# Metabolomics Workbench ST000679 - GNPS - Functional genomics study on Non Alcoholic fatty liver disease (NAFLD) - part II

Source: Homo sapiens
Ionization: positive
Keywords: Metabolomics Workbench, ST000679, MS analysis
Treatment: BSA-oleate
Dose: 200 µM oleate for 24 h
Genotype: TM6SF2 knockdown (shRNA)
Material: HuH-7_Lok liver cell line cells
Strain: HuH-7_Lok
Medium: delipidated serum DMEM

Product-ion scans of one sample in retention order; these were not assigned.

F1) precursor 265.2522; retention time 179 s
Peak m/z	55.058	57.070	79.054	81.070	95.081	109.099	121.027	121.097	122.069	123.121	135.114	149.023	149.130	153.077	165.159	182.127	205.081	247.242	265.254
INTENSITY	4	3	3	4	3	3	7	4	5	2	2	83	2	2	3	6	12	9	100

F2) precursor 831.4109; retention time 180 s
Peak m/z	184.072	301.140	553.256	831.410
INTENSITY	2	9	100	20

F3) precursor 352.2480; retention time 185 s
Peak m/z	59.065	74.098	279.084	279.186	294.163	294.318	310.190	335.222	335.277
INTENSITY	2	100	8	5	6	16	7	5	3

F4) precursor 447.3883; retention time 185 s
Peak m/z	59.062	60.065	122.027	149.022	184.073	318.206	343.003	364.200	387.017	438.840
INTENSITY	100	14	13	44	57	53	11	57	24	25

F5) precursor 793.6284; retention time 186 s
Peak m/z	59.063	184.072	221.173	221.184	250.182	266.155	266.185	362.307	386.324	408.303	408.322	422.279	437.198	689.478	731.911	775.584	776.426
INTENSITY	16	27	29	15	8	5	11	12	3	100	32	7	7	9	4	27	5

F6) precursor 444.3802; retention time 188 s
Peak m/z	59.062	139.114	185.115	309.210	310.212	323.226	354.237	366.250	384.252	426.253	427.371	444.379
INTENSITY	33	1	2	5	17	1	1	1	4	2	3	100

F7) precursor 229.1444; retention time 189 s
Peak m/z	55.055	56.059	58.069	67.060	97.069	127.079	127.089	128.067	143.100	146.921	151.038	170.098	187.107	187.138	187.150	194.171	211.121	212.101
INTENSITY	40	9	5	10	53	20	37	64	36	29	29	31	41	49	100	17	35	78

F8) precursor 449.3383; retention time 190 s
Peak m/z	59.062	104.992	184.067	243.020	307.248	315.226	367.283	389.262	403.412	408.336	414.334	449.339
INTENSITY	34	8	3	5	4	8	100	25	3	3	2	94

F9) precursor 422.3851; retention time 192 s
Peak m/z	89.057	133.084	144.137	177.119	195.122	299.305	323.224	340.216	369.313	381.234	381.279	405.356	422.387
INTENSITY	5	7	3	3	18	2	11	2	3	4	2	100	39

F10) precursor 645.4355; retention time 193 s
Peak m/z	177.090	300.960	301.085	301.139	367.288	460.283	525.258	585.224	585.410
INTENSITY	3	3	3	100	11	3	2	3	6

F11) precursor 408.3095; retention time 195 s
Peak m/z	81.019	94.026	136.072	149.023	150.088	164.103	178.119	192.135	206.152	220.166	221.174	222.183	236.160	248.161	249.169	249.204	250.177	266.172	294.168	307.249	334.307	362.302	391.285	408.307
INTENSITY	13	5	3	7	5	7	9	7	11	11	79	6	3	6	5	2	100	32	6	3	2	28	7	75

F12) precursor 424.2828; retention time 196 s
Peak m/z	96.991	222.123	237.148	266.153	323.225	364.250	383.249	383.289	407.328	424.283
INTENSITY	3	3	37	9	100	5	12	5	3	67

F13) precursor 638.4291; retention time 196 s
Peak m/z	59.062	293.951	337.029	339.283	353.183	459.142	469.110	492.335	526.188	578.263	578.294	581.276	582.246	582.277	603.520	603.545	621.297	621.317	621.448	636.390	638.426
INTENSITY	15	1	1	1	1	1	1	1	5	1	1	2	7	2	2	1	1	3	1	1	100

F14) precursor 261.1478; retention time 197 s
Peak m/z	93.074	98.974	99.975	141.007	142.086	158.991	160.004	160.042	163.148	178.058	202.107	220.058	226.173	227.163	244.193	261.150
INTENSITY	14	84	34	17	13	20	14	9	14	5	8	16	22	38	100	51

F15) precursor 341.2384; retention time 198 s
Peak m/z	59.061	62.988	84.085	91.054	102.091	152.067	153.067	155.070	228.095	229.039	247.045	254.136	282.184	296.284	301.139	323.224	323.323	324.174	324.306	341.243
INTENSITY	6	2	4	5	3	2	3	4	3	12	10	4	3	4	5	100	3	7	3	9

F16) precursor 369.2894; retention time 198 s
Peak m/z	88.108	229.199	279.083	301.144	324.327	327.081	351.306	369.289
INTENSITY	5	5	3	7	100	3	3	98

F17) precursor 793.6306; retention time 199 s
Peak m/z	136.042	221.174	250.177	266.172	273.256	362.305	408.295	793.623
INTENSITY	4	11	8	4	2	3	100	30

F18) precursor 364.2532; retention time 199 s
Peak m/z	86.099	113.067	149.025	150.025	151.095	264.142	281.149	323.223	329.266	347.003	347.310
INTENSITY	2	4	13	7	5	5	4	100	33	6	36

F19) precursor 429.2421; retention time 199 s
Peak m/z	59.063	88.111	89.115	101.061	119.087	123.078	325.000	394.337	411.342	429.241
INTENSITY	17	1	1	1	1	1	1	1	3	100

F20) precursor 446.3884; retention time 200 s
Peak m/z	59.062	60.065	102.133	323.215	364.206	401.344	405.227	405.277	405.312	411.312	411.340	429.224	429.243	429.333	444.825	446.389
INTENSITY	23	4	1	1	1	1	22	1	1	3	2	3	2	2	1	100

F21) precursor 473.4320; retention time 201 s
Peak m/z	59.063	88.077	88.113	102.129	103.084	103.129	199.967	301.138	335.193	337.176	338.185	340.193	353.230	413.266	414.284	415.262	455.327	455.366	455.380	456.368	473.432
INTENSITY	18	5	80	8	2	2	3	2	2	3	21	5	2	21	3	2	3	4	2	2	100

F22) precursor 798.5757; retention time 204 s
Peak m/z	136.042	149.021	279.159	391.284	408.294	798.578
INTENSITY	5	6	3	38	100	26

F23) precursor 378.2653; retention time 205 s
Peak m/z	79.055	83.089	84.083	89.061	100.111	133.083	149.027	150.033	153.072	165.112	217.044	257.960	257.969	261.047	295.182	337.177	343.087	343.222	360.248	361.299	361.330
INTENSITY	4	6	4	8	100	3	20	3	11	17	13	21	7	11	46	16	12	8	4	34	17

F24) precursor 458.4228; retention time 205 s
Peak m/z	59.063	88.077	88.112	102.133	125.022	127.110	133.084	137.129	147.120	153.017	163.149	209.113	212.246	217.194	301.144	315.167	398.285	398.307	423.301	423.336	423.361	441.315	441.347	441.370	458.423
INTENSITY	12	3	78	2	2	4	4	3	2	3	2	2	2	2	7	8	3	6	4	2	18	32	3	6	100

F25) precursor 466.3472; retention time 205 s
Peak m/z	59.063	74.101	89.059	161.137	239.152	324.235	349.243	349.266	393.075	406.239	406.261	408.289	425.318	425.341	431.080	449.300	466.346
INTENSITY	48	3	2	3	2	6	3	3	7	4	4	61	7	4	4	1	100

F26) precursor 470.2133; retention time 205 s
Peak m/z	100.109	113.058	180.934	184.072	197.967	247.134	264.098	267.117	285.173	335.177	337.199	349.242	350.246	351.246	393.251	409.273	410.229	410.268	410.307	411.260	429.280	453.217	470.210
INTENSITY	2	1	4	1	3	4	1	2	1	49	1	15	36	4	2	2	2	13	4	3	2	2	100

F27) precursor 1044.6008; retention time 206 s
Peak m/z	391.283	408.292	637.305	654.331	659.331	1044.607
INTENSITY	6	40	100	68	3	70

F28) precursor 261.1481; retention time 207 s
Peak m/z	98.976	99.980	140.001	140.997	159.000	160.000	160.031	201.079	220.098	226.156
INTENSITY	100	22	8	36	55	71	16	18	19	26

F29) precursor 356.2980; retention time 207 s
Peak m/z	75.027	88.113	255.092	255.130	303.306	308.301	308.336	320.323	320.341	338.342	339.228	339.331
INTENSITY	2	2	3	3	3	11	15	5	6	100	3	15

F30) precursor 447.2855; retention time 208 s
Peak m/z	59.062	149.023	149.057	184.072	326.973	343.010	365.212	373.226	381.288	387.041	387.268	405.230	406.221	411.253	412.334	447.288
INTENSITY	12	4	3	1	1	2	4	4	2	1	3	2	1	2	3	100

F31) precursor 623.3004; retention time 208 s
Peak m/z	59.061	133.091	149.028	212.161	230.177	336.331	344.995	345.325	413.266	536.370	561.218	563.166	563.222	623.300
INTENSITY	12	1	1	3	7	4	2	1	4	4	1	1	5	100

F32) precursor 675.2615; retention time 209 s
Peak m/z	59.063	279.118	285.123	285.169	397.265	397.290	437.175	555.253	615.001	615.121	615.156	615.279	615.313	658.493	675.264
INTENSITY	1	1	1	6	1	9	2	1	1	2	2	2	1	9	100

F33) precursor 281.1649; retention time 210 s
Peak m/z	121.027	122.030	123.034	149.023	150.025	151.027	205.085	206.088	207.090	239.156	263.141	281.165
INTENSITY	4	4	3	54	96	100	6	6	17	3	2	30

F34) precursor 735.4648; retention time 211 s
Peak m/z	163.113	184.071	184.082	219.173	327.083	388.137	388.151	494.174	494.200	550.230	550.257	606.288	606.320	662.365	662.387	718.412	718.448	718.490
INTENSITY	16	11	7	71	9	3	7	19	19	20	20	13	100	13	31	5	9	19

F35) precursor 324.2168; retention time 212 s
Peak m/z	97.065	111.052	115.076	139.012	149.021	181.060	181.096	205.086	223.115	279.158	282.189	307.180	307.266	324.219
INTENSITY	1	1	2	2	48	2	1	23	2	38	6	1	2	100

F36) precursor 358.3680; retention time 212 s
Peak m/z	88.075	98.976	120.048	229.042	256.967	310.343	322.352	340.357	341.094	341.255	358.368
INTENSITY	1	1	1	1	4	1	1	11	13	1	100

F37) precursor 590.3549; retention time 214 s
Peak m/z	59.063	60.066	60.084	119.088	133.081	165.087	177.107	247.206	263.123	265.162	421.099	427.314	447.270	499.144	527.174	531.265	531.291	545.291	573.397	588.444
INTENSITY	100	10	8	7	6	6	8	25	15	6	23	5	40	16	42	27	15	8	82	13

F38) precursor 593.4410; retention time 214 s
Peak m/z	71.086	89.060	133.085	175.091	177.112	203.048	221.136	265.168	295.687	297.311	341.344	353.225	385.365	406.256	413.280	447.398	450.279	458.791	533.199	533.237	547.347	552.474	561.491	576.374	576.420	584.925	584.968	585.450	591.565	593.443
INTENSITY	1	3	5	1	5	1	4	1	1	1	2	1	2	1	1	1	1	3	1	1	1	1	1	1	2	22	3	2	1	100

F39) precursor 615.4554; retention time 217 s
Peak m/z	59.064	89.058	133.092	177.116	221.141	225.119	265.161	301.139	336.124	337.111	337.149	337.274	341.354	385.370	413.273	415.245	468.393	480.798	481.208	490.067	495.204	495.236	530.288	537.162	555.164	555.261	555.341	570.305	570.347	571.277	577.255	591.356	597.485	606.944	607.455	615.459
INTENSITY	2	2	1	3	2	1	2	1	2	5	2	2	1	2	2	1	1	1	1	2	1	2	1	1	2	6	1	1	1	2	1	2	1	15	1	100

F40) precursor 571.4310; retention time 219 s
Peak m/z	71.084	89.058	89.065	133.087	177.116	199.126	221.136	243.156	265.162	301.152	309.193	341.332	353.216	385.366	413.263	428.259	436.769	447.412	451.253	511.244	527.218	527.245	536.430	547.347	553.297	554.393	561.236	561.479	562.916	571.429
INTENSITY	1	2	1	6	3	1	5	1	1	2	3	1	1	1	11	2	1	1	1	1	1	1	1	1	1	4	1	1	23	100
